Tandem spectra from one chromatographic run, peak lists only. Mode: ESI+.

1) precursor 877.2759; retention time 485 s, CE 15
large (above 40% of base peak): 84.081 110.073 129.104 727.827 728.068 737.566 773.832 802.881 808.124 826.287 836.617 841.438 848.748 858.733 863.437 870.206 871.767 874.875
medium (10-40%): 70.066 86.098 136.077 438.284 677.443 708.446 722.007 733.471 817.303 849.016 856.474 866.439 868.103 869.322 871.376 871.794 873.079 873.144

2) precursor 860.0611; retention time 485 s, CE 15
large (above 40% of base peak): 86.097 120.081 129.103 136.077 713.421 713.804 720.697 737.445 738.408 811.141 819.312 829.128 833.824 834.845 835.208 836.814 837.637 839.293 841.714 850.251 850.940
medium (10-40%): 656.189 753.347 764.333 793.023 795.795 796.375 807.243 823.652 825.701 836.708 839.324 840.458 843.628 852.958 856.439

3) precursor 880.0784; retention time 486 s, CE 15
large (above 40% of base peak): 129.103 136.076 710.541 790.204 794.543 795.117 818.257 826.821 832.746 839.932 842.391 850.730 859.899 861.476 865.648 866.612 868.917 869.130 877.552
medium (10-40%): 764.474 788.850 810.363 812.797 819.804 820.045 828.882 834.214 844.830 845.071 859.013 864.705 873.454 875.730 875.752 875.955 876.109

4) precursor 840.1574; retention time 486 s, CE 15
large (above 40% of base peak): 58.048 70.058 84.081 86.067 88.041 103.884 109.130 117.898 120.082 129.102 136.076 137.928 139.065 345.926 708.921 743.377 750.399 751.669 775.549 790.026 802.300 808.554 808.911 810.624 812.174 812.822 814.055 818.422 821.222 822.281 826.968
medium (10-40%): 60.891 70.031 70.066 86.097 132.008

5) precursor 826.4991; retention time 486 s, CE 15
large (above 40% of base peak): 86.098 120.083 129.103 136.077 159.093 665.769 683.759 692.443 729.252 768.262 775.473 784.149 787.471 789.551 791.664 794.107 811.652 814.799 815.554
medium (10-40%): 84.082 275.739 736.866 744.536 758.849 764.309 776.032 789.403 793.116 799.187 801.151 802.510 809.780 809.900 819.147 823.888 824.297

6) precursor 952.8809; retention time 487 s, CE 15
large (above 40% of base peak): 70.066 120.081 129.102 746.408 749.712 769.474 777.796 801.401 813.793 840.445 850.722 866.684 868.360 883.061 897.990 899.619 902.078 906.475 911.132 920.048 922.202 925.126 925.348 926.031 927.375 928.002 935.691 935.795 936.178 939.444 941.023 947.309 948.946 949.603 949.892 950.972

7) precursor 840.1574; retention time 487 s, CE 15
large (above 40% of base peak): 70.066 84.081 86.097 120.082 129.104 136.077 663.242 717.935 739.452 740.225 745.306 746.905 757.484 763.985 772.132 774.477 799.795 803.924 812.375 814.176 824.094 826.403 826.479 828.449 831.379 833.780 835.375
medium (10-40%): 489.825 756.212 809.160 816.485 817.237 823.000 830.994 835.608 837.620

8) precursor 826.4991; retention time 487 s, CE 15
large (above 40% of base peak): 84.081 86.096 120.082 129.103 136.076 619.546 742.344 757.690 785.257 796.646 818.389 822.723
medium (10-40%): 70.066 72.082 159.092 630.347 723.894 729.148 744.108 747.109 753.378 766.160 775.572 782.876 783.546 786.327 786.730 792.174 793.528 795.200 797.635 800.676 807.740 813.768 821.780 822.507

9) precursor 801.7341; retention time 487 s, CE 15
large (above 40% of base peak): 84.082 86.097 110.072 120.083 129.103 687.870 694.115 710.557 720.644 761.914 765.797 774.710 792.956 797.228 797.561 798.797
medium (10-40%): 72.081 84.046 136.077 159.093 687.291 699.999 725.099 731.956 732.964 739.204 739.708 742.975 755.551 759.299 772.423 784.115 788.698 791.133 794.704 798.594

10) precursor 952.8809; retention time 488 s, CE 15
large (above 40% of base peak): 84.081 129.102 702.009 806.679 824.994 841.941 844.175 849.583 862.096 866.432 881.234 894.917 907.777 916.329 918.165 920.166 924.649 928.225 931.206 940.225 941.906 941.995 942.116 947.693 948.311 949.953 950.415 950.818
medium (10-40%): 86.098 136.076 860.388 885.689 896.245 920.107 924.739 946.903

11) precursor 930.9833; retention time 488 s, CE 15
large (above 40% of base peak): 62.903 95.915 106.875 255.262 784.387 802.947 809.613 812.914 817.162 820.931 821.154 840.343 858.909 859.057 890.771 897.716 902.689 903.779 913.510 926.489
medium (10-40%): 68.971 81.892 84.082 95.903 129.103 153.883 402.160 800.728 814.324 829.671 858.208 874.358 889.682 896.605 907.144 925.193

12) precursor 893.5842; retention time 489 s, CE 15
large (above 40% of base peak): 84.081 86.097 120.081 129.103 821.432 825.431 840.563 852.106 852.803 856.078 865.647 880.055 884.595 885.659 890.546 890.896 891.772
medium (10-40%): 110.072 136.078 669.412 710.838 713.942 793.322 807.336 813.286 830.161 863.384 876.817 880.844 882.102 882.154 883.823 884.375 887.935 891.552 891.910

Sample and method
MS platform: Waters SYNAPT G2-S
